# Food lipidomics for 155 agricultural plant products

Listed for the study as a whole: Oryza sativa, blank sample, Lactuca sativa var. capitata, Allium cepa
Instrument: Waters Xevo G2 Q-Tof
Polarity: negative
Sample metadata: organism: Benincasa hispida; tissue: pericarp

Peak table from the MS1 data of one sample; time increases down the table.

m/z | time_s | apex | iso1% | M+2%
741.634 | 371 | 4.2e2 | - | -
322.717 | 371 | 2.5e2 | - | -
708.643 | 372 | 5.9e2 | - | -
889.687 | 372 | 4.3e2 | - | -
121.041 | 372 | 2.9e2 | - | -
672.463 | 372 | 2.6e2 | - | -
899.689 | 372 | 1.7e2 | - | -
898.669 | 372 | 6.5e2 | - | -
765.609 | 372 | 4.8e2 | - | -
868.634 | 373 | 6.5e2 | - | -
1006.754 | 373 | 3.8e2 | - | -
107.025 | 373 | 3.4e2 | - | -
887.669 | 373 | 2.0e2 | - | -
725.658 | 373 | 4.6e2 | - | -
840.595 | 373 | 2.0e2 | - | -
1092.750 | 374 | 3.8e2 | - | -
691.440 | 374 | 3.3e2 | - | -
1115.747 | 374 | 2.3e2 | - | -
764.619 | 374 | 4.0e2 | - | -
959.745 | 374 | 3.0e2 | - | -
1088.727 | 374 | 2.4e2 | - | -
869.647 | 374 | 2.9e2 | - | -
756.447 | 374 | 1.8e2 | - | -
299.202 | 374 | 5.5e2 | - | -
842.585 | 374 | 3.5e2 | - | -
747.616 | 374 | 2.4e2 | - | -
825.644 | 375 | 4.7e2 | - | -
1092.770 | 375 | 4.7e2 | - | -
1114.742 | 375 | 2.5e2 | - | -
772.654 | 375 | 4.5e2 | - | -
322.713 | 375 | 4.5e2 | - | -
219.847 | 375 | 3.5e2 | - | -
884.639 | 375 | 2.2e2 | - | -
157.931 | 375 | 1.8e2 | - | -
876.667 | 375 | 6.3e2 | - | -
899.658 | 375 | 4.3e2 | - | -
110.041 | 375 | 2.1e2 | - | -
1093.760 | 375 | 3.7e2 | - | -
694.452 | 375 | 3.4e2 | - | -
873.685 | 375 | 3.3e2 | - | -
843.589 | 375 | 2.4e2 | - | -
670.456 | 375 | 2.0e2 | - | -
324.718 | 375 | 2.0e2 | - | -
199.803 | 376 | 4.2e2 | - | -
898.647 | 376 | 2.2e2 | - | -
902.662 | 376 | 1.8e2 | - | -
853.661 | 376 | 4.9e2 | 58 | -
691.428 | 376 | 3.3e2 | - | -
732.441 | 376 | 2.4e2 | - | -
123.055 | 376 | 2.2e2 | - | -
136.053 | 376 | 2.1e2 | - | -
1055.771 | 376 | 1.8e2 | - | -
961.740 | 376 | 1.8e2 | - | -
1003.730 | 376 | 5.2e2 | - | -
860.681 | 376 | 6.4e2 | - | -
134.036 | 376 | 2.1e2 | - | -
673.474 | 376 | 1.8e2 | - | -
101.933 | 377 | 2.8e2 | - | -
162.895 | 377 | 1.8e2 | - | -
871.624 | 377 | 5.6e2 | - | -
144.880 | 377 | 3.5e2 | - | -
693.455 | 377 | 6.3e2 | - | -
693.447 | 377 | 6.3e2 | - | -
898.664 | 377 | 4.0e2 | - | -
826.635 | 378 | 6.3e2 | - | -
1032.754 | 378 | 3.0e2 | - | -
903.661 | 378 | 2.4e2 | - | -
937.539 | 378 | 2.2e2 | - | -
183.067 | 378 | 1.9e2 | - | -
199.806 | 379 | 3.6e2 | - | -
255.821 | 379 | 2.1e2 | - | -
694.446 | 380 | 4.9e2 | - | -
1056.767 | 380 | 2.4e2 | - | -
497.457 | 380 | 3.8e2 | - | -
938.616 | 380 | 3.5e2 | - | -
487.434 | 380 | 2.9e2 | - | -
519.439 | 380 | 2.7e2 | - | -
124.052 | 380 | 1.9e2 | - | -
201.962 | 380 | 1.9e2 | - | -
612.293 | 381 | 5.6e2 | - | -
320.715 | 381 | 3.3e2 | - | -
697.482 | 381 | 3.2e2 | - | -
842.645 | 381 | 3.1e2 | - | -
616.292 | 381 | 2.7e2 | - | -
1058.749 | 382 | 3.4e2 | - | -
137.010 | 382 | 2.2e2 | - | -
136.050 | 382 | 1.9e2 | - | -
872.627 | 382 | 1.8e2 | - | -
1055.777 | 382 | 6.0e2 | 37 | -
756.440 | 382 | 2.2e2 | - | -
1074.748 | 382 | 2.1e2 | - | -
1443.940 | 382 | 2.0e2 | - | -
829.649 | 383 | 3.2e2 | - | -
299.201 | 383 | 5.2e2 | - | -
123.059 | 384 | 3.0e2 | - | -
121.039 | 384 | 3.2e2 | - | -
842.573 | 385 | 4.8e2 | - | -
670.456 | 385 | 2.7e2 | - | -
110.038 | 385 | 1.9e2 | - | -
757.664 | 385 | 1.7e2 | - | -
101.931 | 385 | 3.1e2 | - | -
1165.737 | 385 | 1.7e2 | - | -
691.438 | 386 | 3.6e2 | - | -
1091.736 | 386 | 3.5e2 | - | -
1074.741 | 386 | 1.7e2 | - | -
868.626 | 386 | 1.8e2 | - | -
728.635 | 386 | 3.1e2 | - | -
840.668 | 386 | 2.7e2 | - | -
324.711 | 386 | 2.4e2 | - | -
980.768 | 386 | 2.0e2 | - | -
672.479 | 386 | 4.4e2 | - | -
852.642 | 386 | 3.6e2 | - | -
1063.714 | 386 | 1.9e2 | - | -
1104.739 | 387 | 3.0e2 | - | -
869.617 | 387 | 2.2e2 | - | -
136.049 | 387 | 2.0e2 | - | -
1041.755 | 387 | 1.8e2 | - | -
694.454 | 387 | 4.3e2 | - | -
144.885 | 387 | 2.7e2 | - | -
899.700 | 387 | 1.8e2 | - | -
672.462 | 387 | 4.2e2 | - | -
299.198 | 387 | 3.9e2 | - | -
842.598 | 387 | 2.4e2 | - | -
1070.784 | 387 | 2.4e2 | - | -
1090.732 | 387 | 3.8e2 | - | -
937.551 | 387 | 2.8e2 | - | -
121.042 | 387 | 1.9e2 | - | -
756.667 | 388 | 2.2e2 | - | -
692.438 | 388 | 1.9e2 | - | -
1091.749 | 388 | 2.6e2 | - | -
766.618 | 388 | 2.0e2 | - | -
791.406 | 388 | 3.7e2 | - | -
101.934 | 388 | 2.6e2 | - | -
1012.757 | 388 | 2.0e2 | - | -
875.655 | 389 | 4.4e2 | - | -
119.027 | 389 | 2.0e2 | - | -
870.628 | 389 | 5.2e2 | - | -
873.682 | 389 | 4.5e2 | - | -
320.715 | 389 | 5.0e2 | - | -
199.805 | 389 | 3.7e2 | - | -
134.037 | 389 | 3.0e2 | - | -
322.716 | 389 | 2.5e2 | - | -
915.690 | 389 | 3.8e2 | - | -
142.882 | 389 | 2.6e2 | - | -
134.895 | 389 | 2.1e2 | - | -
255.820 | 389 | 1.7e2 | - | -
130.041 | 390 | 2.0e2 | - | -
842.587 | 390 | 2.8e2 | - | -
106.041 | 390 | 2.6e2 | - | -
673.474 | 390 | 2.4e2 | - | -
159.975 | 390 | 2.3e2 | - | -
856.614 | 390 | 2.3e2 | - | -
101.931 | 390 | 3.2e2 | - | -
1033.784 | 391 | 2.7e2 | - | -
856.683 | 391 | 2.2e2 | - | -
148.053 | 391 | 2.1e2 | - | -
874.675 | 391 | 2.1e2 | - | -
732.452 | 391 | 1.9e2 | - | -
579.537 | 391 | 5.5e2 | - | -
1006.742 | 391 | 4.3e2 | - | -
146.967 | 391 | 1.7e2 | - | -
876.653 | 391 | 3.0e2 | - | -
695.468 | 391 | 6.5e2 | - | -
123.056 | 391 | 1.7e2 | - | -
121.042 | 392 | 5.6e2 | - | -
144.882 | 392 | 4.2e2 | - | -
937.519 | 392 | 3.2e2 | - | -
324.711 | 392 | 2.1e2 | - | -
187.945 | 392 | 2.0e2 | - | -
219.847 | 392 | 2.7e2 | - | -
952.639 | 392 | 2.5e2 | - | -
734.459 | 392 | 2.5e2 | - | -
939.636 | 392 | 2.7e2 | - | -
672.471 | 393 | 3.7e2 | - | -
922.645 | 393 | 2.5e2 | - | -
911.700 | 393 | 4.8e2 | - | -
1005.747 | 393 | 2.5e2 | - | -
199.802 | 393 | 3.7e2 | - | -
694.447 | 394 | 3.5e2 | - | -
106.041 | 394 | 2.8e2 | - | -
697.477 | 394 | 2.6e2 | - | -
732.447 | 394 | 2.2e2 | - | -
146.882 | 394 | 1.8e2 | - | -
219.842 | 394 | 3.6e2 | - | -
221.843 | 394 | 2.5e2 | - | -
940.655 | 394 | 1.9e2 | - | -
669.457 | 394 | 6.6e2 | - | -
320.720 | 394 | 2.7e2 | - | -
142.883 | 394 | 2.5e2 | - | -
954.603 | 394 | 2.2e2 | - | -
870.624 | 395 | 3.5e2 | - | -
763.601 | 395 | 3.3e2 | - | -
121.039 | 395 | 2.2e2 | - | -
1094.789 | 395 | 1.7e2 | - | -
219.847 | 395 | 3.3e2 | - | -
299.205 | 395 | 2.9e2 | - | -
953.628 | 395 | 2.7e2 | - | -
912.641 | 395 | 2.2e2 | - | -
917.670 | 395 | 2.1e2 | - | -
195.811 | 395 | 6.2e2 | - | -
1058.798 | 395 | 1.7e2 | - | -
485.287 | 395 | 1.8e2 | - | -
1032.794 | 396 | 4.3e2 | - | -
322.715 | 396 | 3.8e2 | - | -
699.503 | 396 | 1.8e2 | - | -
1445.937 | 396 | 3.4e2 | - | -
871.621 | 396 | 1.9e2 | - | -
133.043 | 396 | 3.0e2 | - | -
199.804 | 396 | 3.8e2 | - | -
159.973 | 396 | 2.3e2 | - | -
101.932 | 396 | 1.9e2 | - | -
125.037 | 396 | 1.8e2 | - | -
134.037 | 397 | 3.3e2 | - | -
1060.785 | 397 | 2.0e2 | - | -
952.640 | 397 | 3.5e2 | - | -
890.707 | 397 | 2.0e2 | - | -
695.467 | 397 | 5.6e2 | - | -
1076.734 | 397 | 2.3e2 | - | -
299.201 | 398 | 4.2e2 | - | -
106.040 | 398 | 2.2e2 | - | -
1059.801 | 398 | 5.1e2 | - | -
1058.796 | 398 | 3.7e2 | - | -
697.484 | 398 | 2.5e2 | - | -
890.695 | 398 | 1.9e2 | - | -
195.810 | 398 | 5.0e2 | - | -
904.691 | 398 | 3.5e2 | - | -
144.879 | 398 | 2.9e2 | - | -
121.038 | 399 | 3.1e2 | - | -
106.046 | 399 | 2.3e2 | - | -
144.918 | 399 | 1.8e2 | - | -
905.694 | 399 | 3.3e2 | - | -
938.543 | 399 | 3.1e2 | - | -
322.719 | 399 | 2.8e2 | - | -
1445.950 | 399 | 5.2e2 | - | -
1057.793 | 399 | 5.2e2 | - | -
856.643 | 399 | 2.2e2 | - | -
889.698 | 399 | 4.6e2 | - | -
146.966 | 399 | 2.1e2 | - | -
877.674 | 400 | 4.9e2 | 67 | -
134.894 | 400 | 1.9e2 | - | -
1033.780 | 400 | 1.8e2 | - | -
197.804 | 400 | 5.0e2 | - | -
769.419 | 400 | 2.5e2 | - | -
187.940 | 400 | 2.4e2 | - | -
139.009 | 400 | 1.8e2 | - | -
199.807 | 400 | 3.7e2 | - | -
696.476 | 400 | 2.8e2 | - | -
691.442 | 400 | 2.7e2 | - | -
162.841 | 400 | 1.7e2 | - | -
854.663 | 400 | 5.2e2 | - | -
255.824 | 400 | 2.2e2 | - | -
672.480 | 401 | 3.7e2 | - | -
693.451 | 401 | 6.4e2 | - | -
904.689 | 401 | 3.6e2 | - | -
219.841 | 401 | 2.7e2 | - | -
694.445 | 401 | 2.7e2 | - | -
879.668 | 401 | 1.9e2 | - | -
696.463 | 401 | 4.5e2 | - | -
771.380 | 401 | 3.2e2 | - | -
1085.781 | 401 | 2.0e2 | - | -
195.813 | 401 | 6.2e2 | - | -
134.035 | 402 | 3.9e2 | - | -
756.447 | 402 | 2.5e2 | - | -
871.644 | 402 | 2.5e2 | - | -
491.478 | 402 | 1.9e2 | - | -
695.472 | 402 | 6.2e2 | - | -
913.712 | 402 | 4.0e2 | - | -
1443.922 | 403 | 5.4e2 | - | -
1057.803 | 403 | 2.2e2 | - | -
870.639 | 403 | 3.5e2 | - | -
758.461 | 403 | 1.8e2 | - | -
322.713 | 404 | 3.0e2 | - | -
243.895 | 404 | 2.3e2 | - | -
219.848 | 404 | 3.4e2 | - | -
1444.960 | 404 | 4.6e2 | - | -
159.979 | 404 | 3.5e2 | - | -
123.057 | 404 | 2.7e2 | - | -
1444.935 | 404 | 5.1e2 | - | -
221.841 | 404 | 2.5e2 | - | -
199.805 | 405 | 2.2e2 | - | -
288.751 | 405 | 1.7e2 | - | -
855.659 | 405 | 1.7e2 | - | -
694.455 | 405 | 4.3e2 | - | -
696.469 | 405 | 2.6e2 | - | -
199.808 | 405 | 2.5e2 | - | -
107.023 | 405 | 1.9e2 | - | -
134.036 | 405 | 1.9e2 | - | -
1443.930 | 406 | 4.6e2 | - | -
322.719 | 406 | 4.1e2 | - | -
868.680 | 406 | 3.3e2 | - | -
124.052 | 406 | 2.1e2 | - | -
842.585 | 406 | 1.8e2 | - | -
299.197 | 406 | 4.4e2 | - | -
187.945 | 406 | 2.4e2 | - | -
1444.914 | 407 | 4.4e2 | - | -
160.840 | 407 | 2.0e2 | - | -
123.057 | 407 | 3.3e2 | - | -
754.414 | 407 | 2.2e2 | - | -
871.629 | 407 | 2.0e2 | - | -
670.452 | 407 | 4.1e2 | - | -
691.432 | 407 | 4.0e2 | - | -
106.043 | 407 | 2.8e2 | - | -
231.932 | 408 | 2.1e2 | - | -
101.933 | 408 | 1.7e2 | - | -
219.848 | 408 | 4.4e2 | - | -
842.600 | 408 | 3.1e2 | - | -
622.586 | 408 | 1.9e2 | - | -
320.722 | 408 | 1.9e2 | - | -
756.460 | 408 | 1.8e2 | - | -
1444.939 | 408 | 2.9e2 | - | -
696.459 | 408 | 2.5e2 | - | -
869.681 | 408 | 2.4e2 | - | -
137.009 | 408 | 1.8e2 | - | -
136.053 | 408 | 2.8e2 | - | -
221.843 | 408 | 2.8e2 | - | -
107.024 | 408 | 2.4e2 | - | -
673.475 | 409 | 2.2e2 | - | -
621.579 | 409 | 5.6e2 | - | -
696.473 | 409 | 2.3e2 | - | -
148.050 | 409 | 2.2e2 | - | -
505.492 | 409 | 2.1e2 | - | -
299.204 | 410 | 3.3e2 | - | -
219.844 | 410 | 2.7e2 | - | -
732.457 | 410 | 2.0e2 | - | -
754.436 | 410 | 2.0e2 | - | -
142.883 | 410 | 3.3e2 | - | -
1420.939 | 410 | 3.0e2 | 71 | -
697.487 | 410 | 2.8e2 | - | -
137.006 | 410 | 2.8e2 | - | -
106.045 | 410 | 2.6e2 | - | -
1446.960 | 410 | 6.5e2 | 65 | -
756.451 | 410 | 2.0e2 | - | -
547.471 | 410 | 1.7e2 | - | -
672.471 | 412 | 4.1e2 | - | -
515.460 | 412 | 3.9e2 | - | -
1419.953 | 412 | 3.2e2 | - | -
1443.938 | 412 | 2.8e2 | - | -
526.493 | 412 | 2.5e2 | - | -
734.468 | 412 | 2.0e2 | - | -
640.323 | 413 | 5.5e2 | - | -
691.431 | 413 | 4.7e2 | - | -
525.488 | 413 | 4.0e2 | - | -
516.466 | 413 | 2.3e2 | - | -
146.966 | 413 | 1.8e2 | - | -
199.804 | 414 | 3.6e2 | - | -
791.393 | 414 | 2.2e2 | - | -
162.838 | 414 | 1.7e2 | - | -
320.715 | 415 | 2.5e2 | - | -
624.403 | 415 | 1.9e2 | - | -
134.894 | 416 | 2.1e2 | - | -
673.478 | 416 | 2.7e2 | - | -
101.934 | 417 | 2.6e2 | - | -
123.055 | 417 | 1.8e2 | - | -
1444.947 | 417 | 2.7e2 | - | -
146.963 | 417 | 2.5e2 | - | -
257.816 | 417 | 2.0e2 | - | -
106.043 | 417 | 1.9e2 | - | -
694.454 | 417 | 5.1e2 | - | -
134.038 | 417 | 2.8e2 | - | -
142.878 | 417 | 2.5e2 | - | -
130.039 | 417 | 2.0e2 | - | -
670.453 | 418 | 3.6e2 | - | -
322.715 | 418 | 3.8e2 | - | -
1443.932 | 418 | 3.0e2 | - | -
219.847 | 419 | 3.0e2 | - | -
691.445 | 419 | 2.7e2 | - | -
1422.952 | 419 | 2.6e2 | - | -
757.447 | 419 | 2.4e2 | - | -
882.706 | 419 | 3.5e2 | - | -
124.053 | 419 | 2.4e2 | - | -
160.844 | 419 | 1.8e2 | - | -
673.486 | 420 | 1.9e2 | - | -
295.230 | 420 | 1.9e2 | - | -
144.885 | 420 | 2.8e2 | - | -
138.030 | 420 | 2.4e2 | - | -
121.038 | 421 | 2.2e2 | - | -
134.036 | 421 | 2.9e2 | - | -
882.694 | 421 | 3.6e2 | - | -
318.722 | 421 | 1.8e2 | - | -
1443.933 | 421 | 2.6e2 | - | -
1447.965 | 422 | 4.8e2 | - | -
870.605 | 422 | 1.8e2 | - | -
299.203 | 422 | 5.7e2 | - | -
695.465 | 422 | 5.4e2 | - | -
479.479 | 422 | 3.9e2 | - | -
756.454 | 423 | 2.8e2 | - | -
1445.948 | 423 | 5.7e2 | - | -
1422.944 | 423 | 4.1e2 | - | -
195.808 | 423 | 4.0e2 | - | -
696.485 | 423 | 3.4e2 | - | -
1470.948 | 423 | 2.1e2 | - | -
691.431 | 423 | 3.9e2 | - | -
159.981 | 423 | 3.1e2 | - | -
199.802 | 423 | 3.0e2 | - | -
734.460 | 423 | 2.2e2 | - | -
691.439 | 424 | 3.7e2 | - | -
130.042 | 424 | 2.9e2 | - | -
1445.969 | 424 | 2.5e2 | - | -
694.438 | 424 | 2.5e2 | - | -
159.974 | 424 | 2.2e2 | - | -
